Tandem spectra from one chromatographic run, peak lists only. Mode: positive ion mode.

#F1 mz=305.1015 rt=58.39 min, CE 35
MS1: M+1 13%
- vs [70-100%]: 203.069
- s [30-70%]: 204.006

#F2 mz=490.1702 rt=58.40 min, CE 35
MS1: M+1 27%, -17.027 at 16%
- vs [70-100%]: 473.255
- m [10-30%]: 356.382 / 190.973 / 206.160 / 455.392 / 460.478 / 218.991 / 360.225 / 445.073 / 286.925
- w [0-10%]: 474.279 / 264.186 / 449.103 / 304.299 / 432.990 / 459.412 / 457.377 / 463.205

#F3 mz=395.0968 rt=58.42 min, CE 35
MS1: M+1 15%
- vs [70-100%]: 146.942
- m [10-30%]: 377.166 / 291.119
- w [0-10%]: 231.067 / 165.047 / 118.989 / 126.905

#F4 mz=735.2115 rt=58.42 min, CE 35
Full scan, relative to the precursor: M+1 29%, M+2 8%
- vs [70-100%]: 271.056
- s [30-70%]: 519.087
- w [0-10%]: 649.151 / 487.139 / 433.067 / 475.185 / 501.219 / 717.087

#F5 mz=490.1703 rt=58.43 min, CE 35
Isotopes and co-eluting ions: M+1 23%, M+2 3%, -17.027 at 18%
- vs [70-100%]: 473.189
- m [10-30%]: 458.795 / 331.282 / 410.001 / 468.335 / 403.220 / 428.973 / 267.960
- w [0-10%]: 373.307 / 374.995 / 409.085 / 437.936 / 455.538 / 257.102 / 358.444 / 447.181 / 370.979 / 454.455

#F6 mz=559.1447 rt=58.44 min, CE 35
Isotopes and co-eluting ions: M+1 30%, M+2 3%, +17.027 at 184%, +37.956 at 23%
- vs [70-100%]: 541.508 / 540.622
- s [30-70%]: 478.431 / 477.745 / 534.984 / 359.157
- m [10-30%]: 395.479 / 393.260 / 458.755 / 309.267 / 427.358 / 514.726 / 534.337 / 413.376 / 513.068 / 504.928 / 483.104 / 407.320

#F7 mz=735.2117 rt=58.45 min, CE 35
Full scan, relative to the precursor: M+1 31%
- vs [70-100%]: 271.126
- s [30-70%]: 519.114
- w [0-10%]: 649.150 / 433.030 / 487.247 / 475.090

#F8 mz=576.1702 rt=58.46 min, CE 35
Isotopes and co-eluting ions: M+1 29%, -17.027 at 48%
- vs [70-100%]: 394.939
- m [10-30%]: 557.371
- w [0-10%]: 558.158 / 559.044 / 358.880 / 517.372

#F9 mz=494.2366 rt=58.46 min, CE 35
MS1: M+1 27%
- vs [70-100%]: 476.141
- m [10-30%]: 272.098 / 312.178 / 387.194 / 149.068 / 222.986 / 353.243
- w [0-10%]: 389.302 / 458.303 / 255.121 / 204.006 / 405.133 / 378.280 / 420.132 / 331.216 / 217.079 / 271.101 / 170.072

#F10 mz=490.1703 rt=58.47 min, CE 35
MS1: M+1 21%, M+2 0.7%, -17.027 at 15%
- vs [70-100%]: 473.301
- m [10-30%]: 472.038 / 409.849 / 482.068 / 257.110 / 445.262
- w [0-10%]: 474.399 / 255.219 / 271.213 / 249.171 / 461.043 / 455.315 / 400.128 / 239.076 / 405.196 / 379.286 / 234.921 / 253.089

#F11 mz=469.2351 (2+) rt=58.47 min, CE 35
- vs [70-100%]: 387.700
- s [30-70%]: 451.320
- m [10-30%]: 381.384 / 774.530 / 775.316 / 411.046 / 388.340 / 459.764 / 423.106 / 215.218 / 442.411 / 303.299 / 395.429 / 348.219 / 333.268 / 405.622 / 377.751 / 438.487

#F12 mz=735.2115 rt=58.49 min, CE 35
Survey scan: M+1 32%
- vs [70-100%]: 271.081
- s [30-70%]: 519.155
- w [0-10%]: 649.085 / 433.020 / 487.135 / 475.192

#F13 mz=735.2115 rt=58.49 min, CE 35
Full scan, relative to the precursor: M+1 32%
- vs [70-100%]: 271.072
- s [30-70%]: 519.058
- m [10-30%]: 272.084
- w [0-10%]: 520.106 / 649.092 / 487.138 / 433.096 / 475.118 / 650.147

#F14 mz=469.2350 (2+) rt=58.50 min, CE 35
- vs [70-100%]: 387.572
- m [10-30%]: 542.327 / 451.259 / 774.250
- w [0-10%]: 409.081 / 459.744 / 450.401 / 305.411 / 541.261 / 233.303 / 414.877 / 388.796 / 441.296 / 432.478 / 379.268 / 411.317 / 209.142 / 262.080

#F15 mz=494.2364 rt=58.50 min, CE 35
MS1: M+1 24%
- vs [70-100%]: 476.136
- m [10-30%]: 272.115 / 312.045 / 387.197 / 222.978 / 149.083
- w [0-10%]: 353.285 / 458.219 / 389.280 / 204.056 / 255.147 / 378.107 / 405.202 / 271.113 / 217.148 / 331.247 / 420.307 / 191.111

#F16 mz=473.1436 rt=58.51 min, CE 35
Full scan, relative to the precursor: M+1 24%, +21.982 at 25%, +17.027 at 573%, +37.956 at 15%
- vs [70-100%]: 455.302
- s [30-70%]: 429.447 / 295.053 / 415.363 / 454.324 / 427.167 / 431.167
- m [10-30%]: 413.501 / 267.238 / 181.053 / 464.021 / 385.134 / 329.081 / 207.082 / 399.047 / 214.751 / 356.093 / 367.177

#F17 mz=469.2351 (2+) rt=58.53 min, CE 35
- vs [70-100%]: 387.825
- m [10-30%]: 450.965 / 433.368 / 337.249 / 452.841 / 381.196 / 249.116 / 425.275 / 333.510 / 440.606 / 265.118 / 353.448 / 451.627 / 406.266 / 773.500 / 267.152 / 307.002 / 285.196

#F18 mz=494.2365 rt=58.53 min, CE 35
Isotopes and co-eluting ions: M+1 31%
- vs [70-100%]: 476.152
- m [10-30%]: 312.067 / 272.187 / 387.173 / 223.160 / 149.020 / 353.199
- w [0-10%]: 458.322 / 378.089 / 389.156 / 203.977 / 405.171 / 255.102 / 217.126 / 371.188 / 191.217 / 420.205 / 331.271

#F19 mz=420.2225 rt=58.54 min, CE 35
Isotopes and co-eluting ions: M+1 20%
- vs [70-100%]: 284.131
- s [30-70%]: 137.116 / 248.854
- m [10-30%]: 402.445 / 318.998 / 230.890
- w [0-10%]: 344.743 / 357.393 / 376.339 / 359.438 / 385.212 / 360.801 / 367.036 / 265.889 / 374.987 / 371.159 / 238.203 / 126.923

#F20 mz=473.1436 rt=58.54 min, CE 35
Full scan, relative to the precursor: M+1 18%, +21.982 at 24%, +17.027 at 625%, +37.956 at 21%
- vs [70-100%]: 455.217
- m [10-30%]: 325.107 / 445.677 / 415.110 / 427.182 / 443.517 / 454.408 / 345.274 / 393.296 / 463.744 / 359.170 / 341.182 / 437.422 / 265.222 / 315.039 / 404.425 / 337.748 / 263.055

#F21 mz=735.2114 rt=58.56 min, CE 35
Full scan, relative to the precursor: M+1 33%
- vs [70-100%]: 271.085 / 272.092
- s [30-70%]: 521.094 / 520.146 / 273.038
- m [10-30%]: 519.129 / 651.223
- w [0-10%]: 488.296 / 650.154 / 489.190 / 476.236 / 434.097 / 719.241 / 435.139 / 487.272 / 475.110 / 693.156 / 433.070

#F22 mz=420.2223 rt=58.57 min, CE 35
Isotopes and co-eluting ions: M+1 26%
- vs [70-100%]: 284.142
- s [30-70%]: 136.963 / 249.024
- m [10-30%]: 319.052 / 230.908 / 402.278 / 153.943
- w [0-10%]: 357.220 / 126.845 / 392.364 / 375.199 / 339.133 / 291.000 / 385.223 / 295.335 / 367.122 / 307.178 / 349.294

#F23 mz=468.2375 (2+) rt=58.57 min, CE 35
- vs [70-100%]: 450.291
- s [30-70%]: 424.216 / 405.268 / 422.439 / 390.472 / 298.593 / 408.336 / 410.566
- m [10-30%]: 432.338 / 407.394 / 451.339 / 325.221 / 352.450 / 287.632 / 308.480 / 453.545 / 208.082 / 342.167

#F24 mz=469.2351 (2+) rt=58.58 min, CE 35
- vs [70-100%]: 388.211
- s [30-70%]: 451.290
- m [10-30%]: 452.209 / 775.446 / 460.176 / 543.314
- w [0-10%]: 271.143 / 279.249 / 379.242 / 425.335 / 410.183 / 389.129 / 295.254 / 308.371 / 372.375 / 309.189 / 407.642 / 381.389

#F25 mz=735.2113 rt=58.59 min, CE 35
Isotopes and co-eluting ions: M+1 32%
- vs [70-100%]: 271.062 / 272.099
- s [30-70%]: 521.158 / 520.152 / 273.162
- m [10-30%]: 519.145 / 651.144
- w [0-10%]: 489.248 / 650.204 / 488.213 / 435.136 / 434.112 / 476.289 / 477.223 / 433.199 / 719.303 / 487.216 / 718.344

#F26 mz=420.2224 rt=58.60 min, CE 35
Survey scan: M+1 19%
- vs [70-100%]: 284.106
- s [30-70%]: 248.999 / 137.102
- m [10-30%]: 402.240
- w [0-10%]: 357.075 / 231.207 / 319.085 / 248.263 / 366.756 / 384.372 / 367.382 / 299.345 / 356.416 / 245.083 / 375.061 / 339.062 / 385.387 / 126.969

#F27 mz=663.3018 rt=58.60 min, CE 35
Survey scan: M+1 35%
- vs [70-100%]: 631.188
- m [10-30%]: 506.199 / 448.241
- w [0-10%]: 613.313 / 627.213 / 492.187 / 474.263 / 587.304 / 645.203 / 595.243 / 401.185 / 603.264 / 271.091

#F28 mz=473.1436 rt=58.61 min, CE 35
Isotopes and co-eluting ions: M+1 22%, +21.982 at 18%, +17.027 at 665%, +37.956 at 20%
- vs [70-100%]: 444.908 / 455.403 / 385.160
- s [30-70%]: 317.287 / 304.787 / 323.376 / 324.876 / 441.123 / 341.320 / 463.816 / 344.377
- m [10-30%]: 424.780 / 409.419 / 427.797 / 431.119 / 411.288 / 243.142 / 367.355

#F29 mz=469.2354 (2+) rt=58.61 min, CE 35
- vs [70-100%]: 452.368 / 451.336
- s [30-70%]: 388.292 / 433.209
- m [10-30%]: 434.252 / 411.366 / 363.232 / 312.095 / 397.365 / 381.549 / 410.260 / 318.168 / 442.373 / 425.207 / 176.882 / 349.131 / 175.195 / 181.190

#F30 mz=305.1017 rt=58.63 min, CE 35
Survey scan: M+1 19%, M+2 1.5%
- vs [70-100%]: 203.001

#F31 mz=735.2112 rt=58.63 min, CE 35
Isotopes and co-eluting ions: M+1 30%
- vs [70-100%]: 271.138
- s [30-70%]: 272.089 / 520.144 / 521.153
- m [10-30%]: 273.065 / 519.159
- w [0-10%]: 651.162 / 650.134 / 489.241 / 488.151 / 719.150 / 434.057 / 476.258 / 435.216 / 433.050

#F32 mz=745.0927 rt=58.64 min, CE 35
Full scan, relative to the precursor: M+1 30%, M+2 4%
- vs [70-100%]: 703.922
- m [10-30%]: 721.529
- w [0-10%]: 583.263 / 582.363 / 580.192 / 673.930 / 572.000 / 726.168 / 581.221 / 271.086

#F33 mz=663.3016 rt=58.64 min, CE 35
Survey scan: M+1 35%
- vs [70-100%]: 631.208
- m [10-30%]: 506.239 / 613.266 / 448.203 / 491.986
- w [0-10%]: 627.314 / 474.270 / 645.233 / 587.205 / 595.241 / 401.272 / 271.126 / 433.162

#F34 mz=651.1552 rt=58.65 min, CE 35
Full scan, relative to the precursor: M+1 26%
- vs [70-100%]: 271.068 / 520.165 / 272.171
- s [30-70%]: 519.098
- w [0-10%]: 476.159 / 434.144 / 566.134 / 433.027 / 565.233 / 634.453 / 404.267 / 475.139

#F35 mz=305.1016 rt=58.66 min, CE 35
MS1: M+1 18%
- vs [70-100%]: 202.981

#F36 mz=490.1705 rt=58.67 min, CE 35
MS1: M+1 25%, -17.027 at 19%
- vs [70-100%]: 471.954 / 473.185
- s [30-70%]: 353.348
- m [10-30%]: 371.305 / 454.402 / 326.338 / 453.230 / 296.283 / 462.471 / 419.177 / 266.261 / 194.886
- w [0-10%]: 480.567 / 426.129 / 428.332 / 260.225 / 387.445 / 436.419

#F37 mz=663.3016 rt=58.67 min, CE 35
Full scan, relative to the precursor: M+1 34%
- vs [70-100%]: 631.172
- m [10-30%]: 506.259 / 613.302 / 448.285
- w [0-10%]: 491.983 / 627.272 / 474.246 / 587.245 / 645.291 / 401.145 / 595.254 / 603.288 / 433.109 / 271.151

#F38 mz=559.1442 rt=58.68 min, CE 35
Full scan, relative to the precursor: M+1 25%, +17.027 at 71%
- vs [70-100%]: 542.475
- s [30-70%]: 396.219 / 394.880 / 514.184 / 500.865 / 541.351
- m [10-30%]: 232.036 / 267.230 / 524.173 / 360.062 / 523.339 / 399.254 / 415.158 / 407.330 / 424.975 / 445.203 / 512.677 / 230.127

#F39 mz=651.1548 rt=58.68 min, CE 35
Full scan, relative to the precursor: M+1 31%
- vs [70-100%]: 271.056 / 272.061 / 520.099
- s [30-70%]: 519.291
- w [0-10%]: 566.190 / 434.136 / 634.332 / 475.157 / 476.176 / 433.167

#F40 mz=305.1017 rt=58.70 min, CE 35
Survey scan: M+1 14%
- vs [70-100%]: 203.004

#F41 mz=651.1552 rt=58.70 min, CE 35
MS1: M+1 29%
- vs [70-100%]: 271.090
- s [30-70%]: 519.121
- w [0-10%]: 565.114 / 433.076 / 475.203 / 403.214

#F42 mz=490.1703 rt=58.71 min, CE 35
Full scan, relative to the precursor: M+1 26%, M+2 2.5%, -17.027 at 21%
- vs [70-100%]: 473.286
- s [30-70%]: 472.223
- m [10-30%]: 481.106 / 454.130 / 446.048 / 260.325 / 458.367 / 462.260 / 372.050 / 147.062 / 272.224 / 341.200 / 353.077 / 228.118 / 196.168 / 428.350 / 437.065 / 471.431

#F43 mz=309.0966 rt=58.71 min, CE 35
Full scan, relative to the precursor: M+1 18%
- vs [70-100%]: 146.988
- s [30-70%]: 291.159 / 213.106
- w [0-10%]: 300.105 / 273.247 / 251.308 / 202.967 / 217.205 / 236.961 / 119.031 / 199.070 / 263.125 / 116.836 / 204.870 / 229.067 / 244.982 / 231.106 / 126.940

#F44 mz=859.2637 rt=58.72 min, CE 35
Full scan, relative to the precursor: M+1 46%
- vs [70-100%]: 519.209
- s [30-70%]: 271.059
- w [0-10%]: 433.014 / 611.445 / 610.811 / 501.213 / 841.335 / 313.094 / 349.129

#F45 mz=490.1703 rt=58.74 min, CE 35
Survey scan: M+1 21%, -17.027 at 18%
- vs [70-100%]: 473.282
- s [30-70%]: 472.525
- m [10-30%]: 471.692 / 453.411 / 480.518 / 341.294 / 177.159 / 330.796 / 428.297 / 481.154 / 454.309 / 283.190 / 309.153 / 462.388 / 351.210 / 339.259
- w [0-10%]: 434.179 / 418.219

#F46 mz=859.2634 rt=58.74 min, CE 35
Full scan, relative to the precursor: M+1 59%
- vs [70-100%]: 519.082
- s [30-70%]: 271.064
- w [0-10%]: 433.106 / 611.249 / 841.060 / 475.116 / 313.076

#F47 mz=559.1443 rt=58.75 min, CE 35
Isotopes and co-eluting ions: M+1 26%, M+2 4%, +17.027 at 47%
- vs [70-100%]: 541.351 / 230.796
- s [30-70%]: 542.209 / 499.304 / 478.387 / 514.452 / 223.149 / 396.339 / 394.938 / 531.298 / 550.805 / 515.479 / 399.440 / 377.783
- m [10-30%]: 487.243 / 373.316 / 439.452 / 205.058

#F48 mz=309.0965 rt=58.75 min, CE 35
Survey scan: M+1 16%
- vs [70-100%]: 147.047 / 213.030 / 291.212
- s [30-70%]: 203.149
- m [10-30%]: 273.285 / 175.028 / 199.129
- w [0-10%]: 263.019 / 299.949 / 126.943 / 238.907 / 117.043 / 164.981 / 234.927 / 119.038 / 229.103 / 245.025 / 281.252

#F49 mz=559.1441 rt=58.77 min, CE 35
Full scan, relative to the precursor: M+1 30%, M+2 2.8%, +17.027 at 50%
- vs [70-100%]: 394.893
- s [30-70%]: 541.298
- m [10-30%]: 230.998 / 540.405 / 513.127 / 376.741
- w [0-10%]: 228.975 / 311.177 / 425.241 / 523.216 / 503.211 / 401.037 / 468.058 / 485.116 / 550.260 / 347.010 / 405.991 / 476.934

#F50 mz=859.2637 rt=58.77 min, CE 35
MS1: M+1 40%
- vs [70-100%]: 519.066 / 271.051
- w [0-10%]: 433.127 / 611.103 / 841.035 / 475.062 / 520.058 / 521.177

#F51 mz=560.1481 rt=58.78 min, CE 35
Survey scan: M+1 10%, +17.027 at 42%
- vs [70-100%]: 396.089
- s [30-70%]: 542.310 / 541.418 / 395.166 / 488.733
- m [10-30%]: 543.226 / 413.224 / 545.777 / 531.567 / 255.009 / 321.298 / 471.514 / 406.406 / 310.671 / 309.193 / 501.530 / 229.247 / 361.246

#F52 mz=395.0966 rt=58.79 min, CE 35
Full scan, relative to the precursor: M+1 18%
- vs [70-100%]: 146.968
- m [10-30%]: 377.190 / 291.061
- w [0-10%]: 231.029 / 118.984 / 165.069 / 127.033

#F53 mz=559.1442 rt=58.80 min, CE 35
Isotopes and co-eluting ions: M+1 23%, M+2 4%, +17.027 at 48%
- vs [70-100%]: 394.971
- s [30-70%]: 541.311
- m [10-30%]: 231.043 / 394.152 / 376.968
- w [0-10%]: 213.148 / 515.365 / 272.912 / 518.941 / 522.299 / 419.089 / 478.267 / 301.294 / 283.052 / 396.038 / 348.370 / 498.448 / 448.211

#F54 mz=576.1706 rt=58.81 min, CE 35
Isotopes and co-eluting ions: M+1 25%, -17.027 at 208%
- vs [70-100%]: 395.046
- m [10-30%]: 558.627 / 557.696 / 394.409
- w [0-10%]: 359.032 / 520.492 / 255.106 / 532.351 / 503.231 / 311.273 / 541.233 / 447.317 / 451.284

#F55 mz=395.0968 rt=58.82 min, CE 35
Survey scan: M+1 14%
- vs [70-100%]: 147.020
- m [10-30%]: 377.076 / 291.178 / 230.996
- w [0-10%]: 165.054 / 118.995 / 127.004

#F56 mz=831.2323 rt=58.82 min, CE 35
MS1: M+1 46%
- vs [70-100%]: 301.121
- w [0-10%]: 286.193 / 271.159

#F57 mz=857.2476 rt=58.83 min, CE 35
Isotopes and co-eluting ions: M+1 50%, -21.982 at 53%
- vs [70-100%]: 519.209
- s [30-70%]: 271.081
- m [10-30%]: 839.200
- w [0-10%]: 609.193 / 433.156 / 561.066 / 821.137 / 590.924 / 573.166

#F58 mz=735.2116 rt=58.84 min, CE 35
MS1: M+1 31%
- vs [70-100%]: 271.090
- s [30-70%]: 519.119
- w [0-10%]: 649.098 / 487.283 / 433.141 / 475.237 / 501.102

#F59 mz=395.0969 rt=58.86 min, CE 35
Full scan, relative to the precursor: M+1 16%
- vs [70-100%]: 146.930
- m [10-30%]: 377.269 / 291.096
- w [0-10%]: 230.949 / 119.001 / 165.014 / 126.981

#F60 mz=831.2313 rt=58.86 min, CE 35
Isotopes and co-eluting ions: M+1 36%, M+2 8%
- vs [70-100%]: 301.080
- w [0-10%]: 285.987 / 271.076

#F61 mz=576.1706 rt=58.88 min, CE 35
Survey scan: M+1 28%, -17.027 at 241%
- vs [70-100%]: 395.109
- m [10-30%]: 558.325 / 557.261
- w [0-10%]: 463.424 / 517.241 / 359.404 / 559.171 / 376.821 / 508.620 / 228.968 / 546.730 / 438.188 / 461.912 / 515.328 / 484.139

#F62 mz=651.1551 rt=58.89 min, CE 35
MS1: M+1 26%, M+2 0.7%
- vs [70-100%]: 271.100 / 272.053 / 520.141
- s [30-70%]: 519.389
- w [0-10%]: 566.048 / 434.142 / 476.037 / 404.129 / 634.234 / 608.188

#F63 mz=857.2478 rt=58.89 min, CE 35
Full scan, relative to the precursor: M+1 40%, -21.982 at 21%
- vs [70-100%]: 519.098
- s [30-70%]: 271.118
- m [10-30%]: 839.122
- w [0-10%]: 433.061 / 609.133 / 771.059 / 591.170

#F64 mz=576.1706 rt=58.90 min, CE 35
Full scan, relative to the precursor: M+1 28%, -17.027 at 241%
- vs [70-100%]: 396.122 / 558.819
- s [30-70%]: 559.818 / 533.251
- m [10-30%]: 394.850 / 541.170 / 540.391 / 523.916 / 470.459 / 328.793 / 195.008 / 239.283
- w [0-10%]: 376.219 / 514.493 / 287.238 / 433.080 / 567.130 / 389.114

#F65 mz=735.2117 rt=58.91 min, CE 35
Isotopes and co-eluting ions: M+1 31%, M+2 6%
- vs [70-100%]: 271.083
- s [30-70%]: 519.107
- w [0-10%]: 649.112 / 487.149 / 433.120 / 475.142

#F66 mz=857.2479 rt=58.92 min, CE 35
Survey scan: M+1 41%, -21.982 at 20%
- vs [70-100%]: 519.163
- s [30-70%]: 271.124
- m [10-30%]: 839.102
- w [0-10%]: 433.088 / 609.081 / 313.220 / 591.261

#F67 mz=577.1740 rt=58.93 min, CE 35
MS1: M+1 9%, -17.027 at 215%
- vs [70-100%]: 396.185 / 395.320
- s [30-70%]: 559.113 / 558.320
- m [10-30%]: 531.473 / 487.347 / 415.345 / 407.814 / 489.468 / 566.441 / 379.284 / 549.248 / 477.165 / 188.983 / 359.969 / 439.518 / 209.067 / 462.978

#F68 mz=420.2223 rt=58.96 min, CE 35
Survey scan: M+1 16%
- vs [70-100%]: 284.041
- s [30-70%]: 137.109 / 248.890
- m [10-30%]: 230.986 / 402.216
- w [0-10%]: 126.943 / 357.075 / 374.995 / 319.185 / 346.291 / 403.168 / 144.939 / 361.359 / 367.151 / 180.999 / 411.207 / 365.447 / 348.835

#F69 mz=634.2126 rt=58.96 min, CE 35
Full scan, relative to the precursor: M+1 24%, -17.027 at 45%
- vs [70-100%]: 616.452
- s [30-70%]: 615.458 / 453.017
- m [10-30%]: 509.243 / 271.067 / 289.152 / 301.045 / 606.303 / 602.517 / 604.065 / 625.289 / 452.386 / 565.434 / 484.531 / 625.960 / 571.630
- w [0-10%]: 552.608 / 369.968

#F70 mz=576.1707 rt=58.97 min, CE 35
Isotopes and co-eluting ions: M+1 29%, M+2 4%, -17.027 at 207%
- vs [70-100%]: 395.213 / 559.425
- s [30-70%]: 531.144 / 396.061 / 540.934
- m [10-30%]: 545.274 / 560.852 / 367.368 / 369.019 / 558.325 / 442.174 / 504.354 / 194.814 / 541.670 / 460.993 / 429.345 / 533.402 / 413.056

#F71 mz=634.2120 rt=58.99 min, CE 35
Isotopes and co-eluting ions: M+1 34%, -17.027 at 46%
- vs [70-100%]: 616.346
- s [30-70%]: 452.970 / 615.501
- m [10-30%]: 598.449 / 617.197 / 270.900 / 549.036 / 472.076 / 416.938 / 351.385 / 509.112
- w [0-10%]: 287.167 / 595.904 / 401.459 / 552.331 / 500.334 / 575.344 / 606.356

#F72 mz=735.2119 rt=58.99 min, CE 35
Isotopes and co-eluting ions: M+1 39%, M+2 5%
- vs [70-100%]: 271.069
- s [30-70%]: 519.133 / 272.100
- m [10-30%]: 520.249
- w [0-10%]: 649.059 / 650.068 / 487.147 / 433.078 / 434.132 / 488.152 / 501.243 / 475.205 / 718.383

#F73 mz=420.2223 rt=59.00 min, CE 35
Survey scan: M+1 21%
- vs [70-100%]: 283.992
- s [30-70%]: 248.770 / 137.047
- m [10-30%]: 230.971 / 402.222 / 384.905
- w [0-10%]: 357.157 / 154.118 / 401.292 / 195.140 / 144.956 / 126.873 / 371.061 / 263.184 / 266.160 / 392.310 / 405.357 / 393.072

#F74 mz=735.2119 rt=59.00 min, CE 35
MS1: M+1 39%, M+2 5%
- vs [70-100%]: 271.029
- s [30-70%]: 272.139 / 520.083 / 521.150
- m [10-30%]: 273.192 / 519.082 / 651.149 / 719.130
- w [0-10%]: 489.248 / 605.180 / 434.296 / 650.149 / 488.324 / 598.935 / 447.754 / 432.990 / 434.988 / 649.199

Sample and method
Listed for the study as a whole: Petroselinum crispum, blank sample
Acquired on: LTQ-FT (Thermo Fisher Scientific)
This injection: treatment: greenhouse grown, 34S labeled; tissue: shoot; organism: Petroselinum crispum
Title: LC-MS analysis of parsley
